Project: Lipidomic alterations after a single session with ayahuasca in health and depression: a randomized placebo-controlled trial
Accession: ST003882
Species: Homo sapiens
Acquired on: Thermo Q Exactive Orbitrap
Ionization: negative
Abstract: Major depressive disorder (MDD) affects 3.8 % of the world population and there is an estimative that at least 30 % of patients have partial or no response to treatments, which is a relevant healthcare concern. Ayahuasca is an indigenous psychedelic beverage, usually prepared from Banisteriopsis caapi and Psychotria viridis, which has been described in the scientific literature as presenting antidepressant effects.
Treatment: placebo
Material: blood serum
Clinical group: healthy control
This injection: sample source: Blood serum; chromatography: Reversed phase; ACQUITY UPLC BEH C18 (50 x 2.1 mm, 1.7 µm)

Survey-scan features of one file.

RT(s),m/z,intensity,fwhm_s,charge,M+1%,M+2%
674,198.9754,2.8e5,4,-,-,-
674,668.6034,3.0e5,13,-,-,-
674,461.2395,2.8e5,6,-,-,-
674,287.1502,2.8e5,4,-,-,-
674,213.1133,2.3e5,8,-,-,-
674,399.2386,2.1e5,7,-,-,-
675,361.1869,3.9e5,9,-,-,-
675,276.9587,3.8e5,91,-,-,-
675,807.6208,3.6e5,18,-,-,-
675,141.0110,3.6e5,5,-,-,-
675,257.0519,3.3e5,25,-,-,-
675,194.9885,3.1e5,6,-,-,-
675,1076.5925,3.0e5,9,-,-,-
675,835.6153,2.6e5,6,-,-,-
675,170.9112,2.2e5,7,-,-,-
676,801.5517,4.8e5,11,-,-,-
676,963.5506,4.0e5,16,-,-,-
676,1004.6081,3.9e5,6,-,-,-
676,1007.5838,3.5e5,4,-,-,-
676,977.9212,3.1e5,16,-,-,-
676,877.5743,2.8e5,5,-,-,-
676,297.1346,2.6e5,11,-,-,-
676,305.1605,2.4e5,4,-,-,-
676,987.5981,5.7e5,18,-,-,-
676,359.2076,4.8e5,96,-,-,-
676,285.2707,3.1e5,5,-,-,-
677,1075.5926,4.5e5,14,-,-,-
677,999.8635,4.0e5,10,-,-,-
677,873.5864,3.9e5,10,1,84,-
677,489.1904,3.4e5,13,-,-,-
677,415.1972,3.3e5,5,-,-,-
677,301.0107,3.3e5,29,-,-,-
677,313.1296,2.5e5,7,-,-,-
678,473.2389,2.7e5,11,-,-,-
678,832.5867,2.4e5,9,-,-,-
678,216.9941,5.0e5,11,-,-,-
678,487.2907,3.2e5,24,-,-,-
678,453.3951,2.7e5,6,-,-,-
678,340.2936,2.4e5,9,-,-,-
679,591.3183,5.5e5,15,-,-,-
679,961.5519,5.3e5,12,-,-,-
679,1113.5681,4.3e5,9,-,-,-
679,971.8331,4.3e5,7,1,79,-
679,592.2813,3.9e5,7,-,-,-
679,399.2030,3.5e5,9,-,-,-
679,585.3307,3.3e5,8,-,-,-
679,494.5027,3.3e5,6,-,-,-
679,700.6172,3.1e5,19,-,-,-
679,1111.5694,3.0e5,9,-,-,-
679,540.3461,3.0e5,14,-,-,-
679,341.1604,2.7e5,21,-,-,-
679,419.2400,2.4e5,4,-,-,-
680,199.0455,5.6e5,88,-,-,-
680,871.5922,5.3e5,11,-,-,-
680,687.3632,4.2e5,9,-,-,-
680,521.5299,3.4e5,11,-,-,-
680,199.1340,2.6e5,7,-,-,-
680,102.8506,2.0e5,7,-,-,-
681,849.6310,5.4e5,16,1,81,-
681,447.2710,4.2e5,28,-,-,-
681,433.2081,3.6e5,18,-,-,-
681,311.2227,3.2e5,9,-,-,-
681,224.0233,3.0e5,11,-,-,-
681,627.0187,2.6e5,7,-,-,-
681,182.9885,2.0e5,6,-,-,-
681,843.8538,5.2e5,10,-,-,-
681,764.5990,3.3e5,9,-,-,-
681,358.9616,3.1e5,41,-,-,-
681,476.9834,2.8e5,13,-,-,-
681,297.0080,2.8e5,10,-,-,-
681,209.0671,2.6e5,8,-,-,-
681,418.9128,2.5e5,5,-,-,-
681,341.2228,2.0e5,21,-,-,-
681,137.0607,2.0e5,10,-,-,-
682,351.2517,3.0e5,16,-,-,-
682,269.1392,2.4e5,7,-,-,-
682,501.2705,2.4e5,12,-,-,-
682,231.0872,2.3e5,15,-,-,-
683,844.8574,4.5e5,9,-,-,-
683,634.6586,3.7e5,9,-,-,-
683,465.9865,2.8e5,17,-,-,-
683,885.9004,4.7e5,8,-,-,-
683,475.2910,2.2e5,8,-,-,-
684,377.0581,2.2e5,13,-,-,-
684,202.9969,2.1e5,10,-,-,-
685,447.2236,3.0e5,25,-,-,-
685,319.1397,2.8e5,6,-,-,-
685,418.9673,2.8e5,4,-,-,-
685,199.0526,2.5e5,8,-,-,-
686,194.9886,2.6e5,4,-,-,-
686,198.1135,2.4e5,6,-,-,-
686,312.9730,2.1e5,7,-,-,-
686,187.0098,1.9e5,10,-,-,-
686,661.6867,5.7e5,7,1,59,-
686,675.7021,5.7e5,10,1,61,-
686,313.1749,2.7e5,12,-,-,-
687,535.5456,3.8e5,12,-,-,-
687,469.1574,2.5e5,16,-,-,-
688,591.5720,3.0e5,8,-,-,-
688,848.6541,3.0e5,18,-,-,-
688,206.9944,2.8e5,20,-,-,-
688,287.0447,2.8e5,6,-,-,-
688,377.2181,2.3e5,3,-,-,-
688,353.3060,2.2e5,8,-,-,-
688,309.1532,2.2e5,3,-,-,-
688,311.1499,3.2e5,31,-,-,-
688,443.2286,2.6e5,12,-,-,-
688,359.2438,2.3e5,4,-,-,-
688,236.9714,2.3e5,8,-,-,-
689,523.2561,2.9e5,12,-,-,-
689,313.2747,2.5e5,5,-,-,-
689,495.4419,1.7e5,7,-,-,-
690,214.1531,2.5e5,27,-,-,-
690,213.0768,2.2e5,8,-,-,-
691,329.2332,3.9e5,92,-,-,-
691,273.0983,3.0e5,25,-,-,-
691,495.2245,2.1e5,9,-,-,-
691,126.9049,2.1e5,6,-,-,-
691,141.0226,3.4e5,8,-,-,-
691,203.9999,3.2e5,26,-,-,-
691,125.0431,3.0e5,31,-,-,-
691,341.1371,2.6e5,6,-,-,-
691,198.1135,2.3e5,6,-,-,-
691,170.9111,2.2e5,18,-,-,-
691,313.1913,1.7e5,6,-,-,-
691,516.9349,1.7e5,6,-,-,-
692,438.9671,5.6e5,71,-,-,-
692,717.7487,4.9e5,9,-,-,-
692,470.2788,4.3e5,23,-,-,-
692,718.7523,3.6e5,7,-,-,-
692,927.9466,3.1e5,7,-,-,-
692,669.2954,3.0e5,19,-,-,-
692,485.3083,2.8e5,21,-,-,-
692,525.2475,2.8e5,8,-,-,-
692,689.5575,2.4e5,9,-,-,-
692,243.0872,2.3e5,9,-,-,-
692,413.3273,2.3e5,7,-,-,-
692,194.9887,2.1e5,6,-,-,-
692,257.2398,1.9e5,4,-,-,-
693,203.0926,2.5e5,6,-,-,-
693,169.0506,1.9e5,8,-,-,-
693,432.9506,2.5e5,18,-,-,-
693,125.9948,2.5e5,18,-,-,-
693,171.0663,2.4e5,16,-,-,-
693,459.2238,2.4e5,6,-,-,-
693,425.3633,1.9e5,8,-,-,-
694,563.5769,2.1e5,6,-,-,-
695,457.9989,2.5e5,15,-,-,-
696,847.6517,4.0e5,19,-,-,-
696,362.9818,3.8e5,96,-,-,-
696,350.9476,3.6e5,14,-,-,-
696,396.1463,2.7e5,11,-,-,-
696,491.2483,2.5e5,10,-,-,-
696,520.9707,2.5e5,9,-,-,-
696,287.0446,2.4e5,11,-,-,-
696,423.4208,2.0e5,9,-,-,-
696,178.9783,1.9e5,9,-,-,-
696,403.2337,4.5e5,78,-,-,-
696,745.7804,4.1e5,8,1,69,-
696,419.2397,2.8e5,19,-,-,-
696,321.1555,2.7e5,31,-,-,-
696,306.0266,2.4e5,14,-,-,-
696,369.2646,2.3e5,10,-,-,-
696,144.1110,2.3e5,19,-,-,-
696,355.1759,2.2e5,10,-,-,-
696,231.1235,1.9e5,4,-,-,-
698,280.9788,3.4e5,39,-,-,-
698,151.0399,3.3e5,60,-,-,-
698,125.0972,3.0e5,13,-,-,-
698,365.2362,3.0e5,12,-,-,-
698,577.5923,2.9e5,14,-,-,-
698,143.0349,2.6e5,11,-,-,-
698,214.1085,2.3e5,17,-,-,-
698,208.0155,2.3e5,14,-,-,-
698,759.7961,4.6e5,6,1,46,-
698,212.1292,3.9e5,83,-,-,-
698,509.3522,2.9e5,8,-,-,-
698,531.3171,2.8e5,18,-,-,-
698,213.0769,2.7e5,4,-,-,-
698,381.1682,2.7e5,11,-,-,-
698,501.2705,2.2e5,6,-,-,-
698,413.2544,1.9e5,5,-,-,-
698,503.2491,1.9e5,5,-,-,-
699,366.2705,5.2e5,82,-,-,-
699,473.2823,4.9e5,13,-,-,-
699,489.2705,4.4e5,88,-,-,-
699,1089.8252,2.8e5,3,1,65,-
699,198.9755,2.7e5,19,-,-,-
699,171.0662,2.7e5,3,-,-,-
699,281.1741,2.6e5,19,-,-,-
699,267.1238,2.5e5,14,-,-,-
699,517.2644,2.3e5,9,-,-,-
699,339.1574,1.9e5,3,-,-,-
700,141.0225,2.7e5,6,-,-,-
700,1165.8964,2.4e5,7,-,-,-
700,283.1183,2.9e5,12,-,-,-
700,475.1747,2.8e5,28,-,-,-
700,261.1705,2.0e5,7,-,-,-
701,343.1761,5.4e5,49,-,-,-
701,270.2521,4.0e5,82,-,-,-
701,787.8273,3.7e5,6,-,-,-
701,357.2282,3.0e5,31,-,-,-
701,389.2901,3.0e5,17,-,-,-
701,802.8464,2.3e5,4,-,-,-
701,301.0104,2.1e5,7,-,-,-
701,353.2158,1.8e5,4,-,-,-
702,202.0293,3.8e5,9,-,-,-
702,427.2338,2.9e5,5,-,-,-
702,227.0536,2.4e5,11,-,-,-
702,203.0926,2.2e5,6,-,-,-
703,127.0400,2.7e5,21,-,-,-
703,108.9964,2.3e5,6,-,-,-
703,243.0870,2.2e5,5,-,-,-
703,605.6238,2.0e5,4,-,-,-
703,395.1660,1.9e5,8,-,-,-
703,801.8422,3.9e5,6,-,-,-
703,375.2387,3.7e5,100,-,-,-
703,533.2959,3.1e5,12,-,-,-
703,267.2330,2.7e5,19,-,-,-
703,355.2123,2.4e5,8,-,-,-
703,427.3063,2.3e5,13,-,-,-
703,1164.8961,2.3e5,16,-,-,-
703,424.3878,2.3e5,17,-,-,-
703,257.0519,2.2e5,9,-,-,-
703,413.3273,2.0e5,4,-,-,-
704,206.9945,3.5e5,11,-,-,-
704,464.0154,3.0e5,16,-,-,-
704,515.3221,2.7e5,14,-,-,-
704,315.2539,2.5e5,20,-,-,-
704,627.0179,2.5e5,13,-,-,-
704,231.0872,2.2e5,6,-,-,-
704,545.3326,2.1e5,6,-,-,-
704,277.1294,1.9e5,7,-,-,-
705,369.1276,4.0e5,30,-,-,-
705,549.5248,3.3e5,43,-,-,-
705,829.8736,3.0e5,6,-,-,-
705,669.2955,2.9e5,12,-,-,-
705,536.2709,2.9e5,16,-,-,-
705,409.3320,2.8e5,11,-,-,-
705,471.2596,2.7e5,11,-,-,-
705,243.1964,2.5e5,12,-,-,-
705,501.2705,2.4e5,4,-,-,-
705,195.1026,2.3e5,16,-,-,-
705,159.1025,2.2e5,16,-,-,-
705,159.9789,2.0e5,6,-,-,-
706,517.3012,4.0e5,53,-,-,-
706,141.0111,3.3e5,19,-,-,-
706,369.1913,3.0e5,15,-,-,-
706,431.2652,2.7e5,12,-,-,-
706,311.1267,2.2e5,8,-,-,-
706,403.1969,5.7e5,110,-,-,-
706,507.4779,4.5e5,101,-,-,-
706,215.1288,4.4e5,96,-,-,-
706,289.1658,4.2e5,79,-,-,-
706,231.1237,2.8e5,7,-,-,-
706,381.1683,2.1e5,7,-,-,-
706,619.6389,2.0e5,11,-,-,-
707,405.2129,4.3e5,81,-,-,-
707,192.1394,3.7e5,75,-,-,-
707,327.2176,3.5e5,63,-,-,-
707,282.2522,2.8e5,14,-,-,-
707,790.5379,2.5e5,11,-,-,-
707,483.1735,2.4e5,23,-,-,-
707,377.1818,2.2e5,7,-,-,-
707,198.9756,2.1e5,5,-,-,-
708,843.8892,3.1e5,8,-,-,-
708,228.0407,2.6e5,9,-,-,-
708,371.2804,2.4e5,7,-,-,-
708,360.0165,2.0e5,6,-,-,-
708,141.0226,2.9e5,10,-,-,-
708,366.9934,2.6e5,15,-,-,-
708,341.1370,2.4e5,13,-,-,-
708,297.1702,2.3e5,12,-,-,-
709,305.1758,4.0e5,85,-,-,-
709,253.1435,3.0e5,42,-,-,-
709,173.0041,2.7e5,25,-,-,-
710,477.2702,4.1e5,54,-,-,-
710,457.2806,4.1e5,99,-,-,-
710,473.2387,3.5e5,71,-,-,-
710,297.1346,3.1e5,22,-,-,-
710,437.1949,3.0e5,6,-,-,-
710,443.2284,2.9e5,56,-,-,-
710,329.1969,2.3e5,7,-,-,-
710,291.1448,2.2e5,9,-,-,-
710,325.2383,4.8e5,62,-,-,-
710,243.0874,3.3e5,6,-,-,-
710,392.1560,2.1e5,10,-,-,-
711,225.1134,5.2e5,97,-,-,-
711,457.9987,2.1e5,17,-,-,-
712,226.1449,5.2e5,99,-,-,-
712,422.3019,3.7e5,87,-,-,-
712,487.2906,3.2e5,56,-,-,-
712,383.3165,2.7e5,19,-,-,-
713,257.2395,3.4e5,43,-,-,-
713,353.3060,3.0e5,42,-,-,-
713,396.1462,2.6e5,6,-,-,-
713,355.2123,2.4e5,6,-,-,-
713,477.3249,2.3e5,6,-,-,-
713,365.2359,2.2e5,10,-,-,-
713,327.1448,4.4e5,82,-,-,-
713,383.2802,4.3e5,59,-,-,-
713,379.1975,3.9e5,75,-,-,-
713,531.3169,2.8e5,65,-,-,-
713,469.1575,2.6e5,11,-,-,-
713,478.2296,2.6e5,8,-,-,-
713,514.3048,2.3e5,13,-,-,-
713,503.2492,2.3e5,4,-,-,-
713,314.1686,1.9e5,9,-,-,-
714,473.2768,4.8e5,11,-,-,-
714,172.1424,3.8e5,70,-,-,-
714,319.1761,3.7e5,89,-,-,-
714,127.0400,3.6e5,11,-,-,-
714,338.2394,3.6e5,92,-,-,-
714,187.0612,3.4e5,6,-,-,-
714,343.2487,2.7e5,12,-,-,-
714,419.2398,2.7e5,6,-,-,-
714,523.2560,2.7e5,8,-,-,-
714,377.2180,2.7e5,29,-,-,-
714,203.9999,2.5e5,8,-,-,-
714,461.3119,2.2e5,7,-,-,-
715,186.1135,5.7e5,80,-,-,-
715,317.1967,5.6e5,93,-,-,-
715,323.2206,4.6e5,93,-,-,-
715,433.2442,4.5e5,36,-,-,-
715,461.2393,4.3e5,64,-,-,-
715,399.2025,4.3e5,75,-,-,-
715,213.0154,4.2e5,59,-,-,-
715,285.1708,4.2e5,105,-,-,-
715,531.2830,3.8e5,91,-,-,-
715,621.0009,3.7e5,79,-,-,-
715,311.2591,3.6e5,54,-,-,-
715,357.1557,3.5e5,22,-,-,-
715,283.1184,3.2e5,52,-,-,-
715,261.1343,3.2e5,115,-,-,-
715,467.2054,3.2e5,19,-,-,-
715,349.1420,2.6e5,9,-,-,-
715,387.2388,2.6e5,10,-,-,-
716,215.1652,4.8e5,77,-,-,-
716,345.2281,4.7e5,92,-,-,-
716,429.2492,4.4e5,93,-,-,-
716,461.2758,4.1e5,66,-,-,-
716,457.2447,4.0e5,98,-,-,-
716,495.4417,3.6e5,54,-,-,-
716,217.0137,3.5e5,6,-,-,-
716,359.2438,3.2e5,46,-,-,-
716,425.3638,3.0e5,6,-,-,-
716,320.1096,2.9e5,8,-,-,-
716,470.2796,2.9e5,9,-,-,-
716,267.1238,2.8e5,13,-,-,-
716,267.2329,2.7e5,4,-,-,-
716,208.0155,2.6e5,11,-,-,-
716,422.2051,2.5e5,11,-,-,-
716,447.2710,2.5e5,7,-,-,-
716,135.0451,2.4e5,10,-,-,-
716,413.3272,2.4e5,7,-,-,-
716,496.2400,2.3e5,8,-,-,-
716,389.2902,2.1e5,5,-,-,-
716,452.2137,2.0e5,5,-,-,-
716,443.3016,1.7e5,6,-,-,-
716,517.2648,3.0e5,12,-,-,-
716,178.1237,2.7e5,38,-,-,-
716,178.9782,2.7e5,6,-,-,-
716,167.9317,2.4e5,5,-,-,-
716,377.1819,2.0e5,6,-,-,-
716,141.0920,1.7e5,8,-,-,-
717,389.2181,5.0e5,89,-,-,-
717,309.2049,4.0e5,110,-,-,-
717,450.1982,3.3e5,80,-,-,-
717,413.2543,2.5e5,27,-,-,-
718,381.2623,5.5e5,96,-,-,-
718,242.2206,5.4e5,88,-,-,-
718,341.2332,4.7e5,41,-,-,-
718,216.9919,3.6e5,14,-,-,-
718,319.1398,3.2e5,29,-,-,-
718,533.2961,2.8e5,13,-,-,-
718,131.0713,2.7e5,6,-,-,-
718,537.4883,2.5e5,16,-,-,-
718,591.5714,2.4e5,17,-,-,-
718,239.1287,5.7e5,27,-,-,-
718,313.2384,5.0e5,67,-,-,-
718,361.2233,4.8e5,82,-,-,-
718,287.1865,4.0e5,94,-,-,-
718,321.1554,2.8e5,48,-,-,-
718,313.2747,2.6e5,21,-,-,-
718,269.1028,2.4e5,7,-,-,-
718,187.0098,2.4e5,9,-,-,-
718,323.1686,2.0e5,6,-,-,-
719,389.1819,5.3e5,101,-,-,-
719,429.2128,4.9e5,46,-,-,-
719,294.1792,4.0e5,77,-,-,-
719,257.1760,3.3e5,87,-,-,-
719,151.0763,2.6e5,9,-,-,-
719,209.0670,2.1e5,6,-,-,-
720,413.2208,5.5e5,97,-,-,-
720,494.2243,4.4e5,29,-,-,-
720,552.2661,4.1e5,17,-,-,-
720,343.2122,4.0e5,49,-,-,-
720,501.2704,3.9e5,20,-,-,-
720,399.2386,3.6e5,107,-,-,-
720,396.1465,3.3e5,19,-,-,-
